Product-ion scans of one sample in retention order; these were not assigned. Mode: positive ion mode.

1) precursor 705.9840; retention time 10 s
mass_to_charge: [602.0222,644.0104,645.0240,646.0153,705.9813]
relInt: [17,100,13,5,35]

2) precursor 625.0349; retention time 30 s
mass_to_charge: [331.9529,393.9715,413.9772,415.9726,455.9876,475.9930,477.9899,540.0068,541.0093,558.0164,622.0291,623.0324]
relInt: [1,2,2,2,2,3,5,12,1,4,100,18]

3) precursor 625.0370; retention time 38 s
mass_to_charge: [331.9547,393.9704,413.9788,415.9730,455.9870,475.9956,477.9897,540.0065,541.0082,558.0158,622.0287,623.0315]
relInt: [1,2,1,1,2,2,4,11,1,4,100,18]

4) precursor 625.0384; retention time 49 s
mass_to_charge: [331.9558,393.9709,413.9783,415.9721,455.9875,475.9950,477.9896,540.0065,541.0092,558.0176,622.0291,623.0321]
relInt: [1,2,1,1,2,2,4,11,2,3,100,18]

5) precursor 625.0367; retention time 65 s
mass_to_charge: [331.9544,351.9597,393.9715,413.9780,415.9730,455.9875,475.9935,477.9907,540.0064,541.0073,558.0182,622.0287,623.0316]
relInt: [1,1,2,1,1,2,2,4,10,2,3,100,18]

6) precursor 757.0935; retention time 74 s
mass_to_charge: [136.0733,137.0783,140.0641,644.0098,645.0115,646.0074]
relInt: [12,3,5,100,18,3]

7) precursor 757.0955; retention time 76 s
mass_to_charge: [136.0743,137.0768,140.0669,644.0114,644.0938,645.0161,646.0260]
relInt: [17,3,4,100,4,18,4]

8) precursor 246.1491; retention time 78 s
mass_to_charge: [96.0812,97.0825,114.0923,115.0967,133.0647,136.0732,137.0733,142.0704,151.0757,152.0384,152.0788,153.0439,153.0723,154.0858,160.0807,162.0772,170.0489,171.0520,174.0409,188.0595,189.0624,199.1134,206.0703,210.1191]
relInt: [11,1,7,1,22,90,2,32,100,32,2,2,2,2,41,1,41,2,2,28,2,5,7,1]

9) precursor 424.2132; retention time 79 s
mass_to_charge: [84.9606,152.0389,170.0492,188.0596,198.0437,199.0471,206.0703,216.0543,217.0602,218.0562,234.0652,235.0682,265.1233,283.1337,301.1453,311.1278,312.1308,329.1378]
relInt: [3,3,6,4,100,10,2,100,7,1,26,3,4,5,2,32,5,9]

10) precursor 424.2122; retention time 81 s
mass_to_charge: [84.9602,152.0387,170.0494,188.0585,198.0440,199.0476,200.0451,206.0704,216.0546,217.0581,218.0549,234.0654,235.0685,236.0677,265.1227,266.1250,283.1335,301.1432,311.1280,312.1309,329.1381,330.1423]
relInt: [4,4,7,4,100,9,1,2,100,9,1,33,2,1,4,1,6,4,31,6,8,2]

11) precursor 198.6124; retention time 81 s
mass_to_charge: [84.9598,96.0802,133.0645,142.0702,151.0746,152.0381,153.0389,154.0671,160.0815,168.0335,170.0479,186.0216,188.0587]
relInt: [35,11,5,10,12,55,6,5,11,5,100,9,40]

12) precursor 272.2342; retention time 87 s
mass_to_charge: [96.0816,97.0659,97.0829,113.1084,114.0919,209.1647,227.1751,228.1790,229.1815]
relInt: [19,2,3,7,31,16,100,13,2]

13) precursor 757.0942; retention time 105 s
mass_to_charge: [136.0738,140.0677,644.0101,645.0098,646.0176]
relInt: [13,4,100,14,3]

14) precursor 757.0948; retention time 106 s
mass_to_charge: [136.0731,644.0106,645.0218,731.9167]
relInt: [11,100,16,3]

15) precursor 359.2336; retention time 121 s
mass_to_charge: [100.1097,130.1615,202.1040,209.1637,211.1121,217.0876,237.1452,246.1490,247.1502,249.1578,250.1626,265.1217,266.1255,283.1325,301.1432,311.1284]
relInt: [3,4,6,4,3,2,12,54,2,100,10,22,3,18,16,8]

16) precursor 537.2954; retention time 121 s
mass_to_charge: [249.1570,265.1246,266.1219,283.1334,284.1404,301.1437,302.1456,311.1279,312.1322,313.1278,329.1378,330.1431,491.2913,492.2949]
relInt: [4,17,3,12,3,14,3,100,12,4,47,7,11,6]

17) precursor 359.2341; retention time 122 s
mass_to_charge: [139.0861,191.1549,202.1039,209.1632,211.1170,237.1429,246.1487,247.1517,249.1579,250.1601,255.1614,265.1235,266.1255,283.1346,284.1392,301.1451,311.1245,329.1408]
relInt: [2,2,5,6,2,13,70,6,100,11,4,20,4,11,2,9,6,6]

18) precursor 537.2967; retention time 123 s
mass_to_charge: [249.1580,265.1235,283.1335,301.1439,311.1283,312.1310,313.1275,329.1374,330.1409,333.1338,491.2924,492.2948,537.2959]
relInt: [6,18,17,15,100,26,4,58,13,2,12,5,2]

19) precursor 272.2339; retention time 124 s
mass_to_charge: [83.0845,100.1127,101.1162,209.1649,210.1669,227.1745,228.1780]
relInt: [3,100,9,28,5,43,4]

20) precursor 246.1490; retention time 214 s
mass_to_charge: [109.0753,124.0606,148.0082,151.0767,165.0334,165.0888,166.0171,169.0858,174.1042,183.1099,184.0270,187.1003,192.1188,193.0986,196.1105,201.0599,201.1261,206.1312,210.1327,215.1351,219.1345,224.1376,228.1385,229.1435,233.1440,237.1432,238.1464,239.1358,246.1480]
relInt: [3,3,7,3,7,3,10,3,10,9,6,6,5,8,3,3,11,3,10,9,13,7,76,4,3,100,4,3,46]

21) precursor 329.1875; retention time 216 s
mass_to_charge: [89.0613,133.0854,144.0774,177.1111]
relInt: [100,54,18,22]

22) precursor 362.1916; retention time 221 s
mass_to_charge: [133.0864,362.1918]
relInt: [30,100]

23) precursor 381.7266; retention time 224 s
mass_to_charge: [89.0579,133.0868,144.0809,145.0212,174.0718,177.1114,189.0424,196.0847,207.0523,218.0977,221.1395,233.0719,240.1128,251.0837,262.1269,277.0923,321.1228,359.1851,375.1961]
relInt: [34,100,26,49,45,72,46,28,50,32,45,91,76,38,43,44,42,30,52]

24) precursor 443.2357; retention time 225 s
mass_to_charge: [89.0603,133.0855,233.0728,277.0941,305.1613,349.1832,393.2076,401.2079,405.2125,418.2073,437.2336,440.2254,440.7311,443.2347]
relInt: [6,4,6,3,6,8,4,5,5,5,8,11,9,100]

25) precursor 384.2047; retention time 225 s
mass_to_charge: [89.0608,384.2052]
relInt: [37,100]

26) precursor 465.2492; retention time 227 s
mass_to_charge: [89.0584,133.0868,177.1136,233.0778,305.1541,349.1837,361.1815,393.2093,405.2119,437.2395,440.2288,441.2238,449.2381,462.2412,462.7476,463.1842,463.2452,463.3264,463.7458,465.2481]
relInt: [4,2,3,2,3,8,3,10,4,5,4,3,4,14,12,2,6,4,2,100]

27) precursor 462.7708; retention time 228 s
mass_to_charge: [133.0865,307.1143,349.1810,375.2018,393.2082,405.2060,418.7160,437.2359,438.2411,440.2335,440.7300,449.2365]
relInt: [94,100,49,51,99,64,43,82,46,51,51,49]

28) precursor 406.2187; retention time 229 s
mass_to_charge: [89.0600,133.0864,177.1120,233.0683,242.9264,406.2164]
relInt: [9,11,7,15,8,100]

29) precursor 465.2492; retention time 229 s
mass_to_charge: [462.2418,463.3242,465.2494]
relInt: [7,100,38]

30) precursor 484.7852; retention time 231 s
mass_to_charge: [89.0604,125.0579,133.0853,169.0859,187.0992,321.1547,349.1838,359.2292,405.2077,437.2429,449.2421,481.2627]
relInt: [65,42,46,46,85,53,75,50,37,100,41,50]

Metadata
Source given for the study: Marine Sediment
MS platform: impact
Study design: Marine reef sediment samples were extracted with methanol and profiled by untargeted LC-MS/MS for a molecular networking survey. No experimental treatment groups are defined; samples are environmental sediments with solvent blanks and standard mixes.
Extract: 50% methanol
Method: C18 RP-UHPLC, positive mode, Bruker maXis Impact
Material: marine reef sediment
Dataset: SEED Sediment Samples Dec 2018
Repository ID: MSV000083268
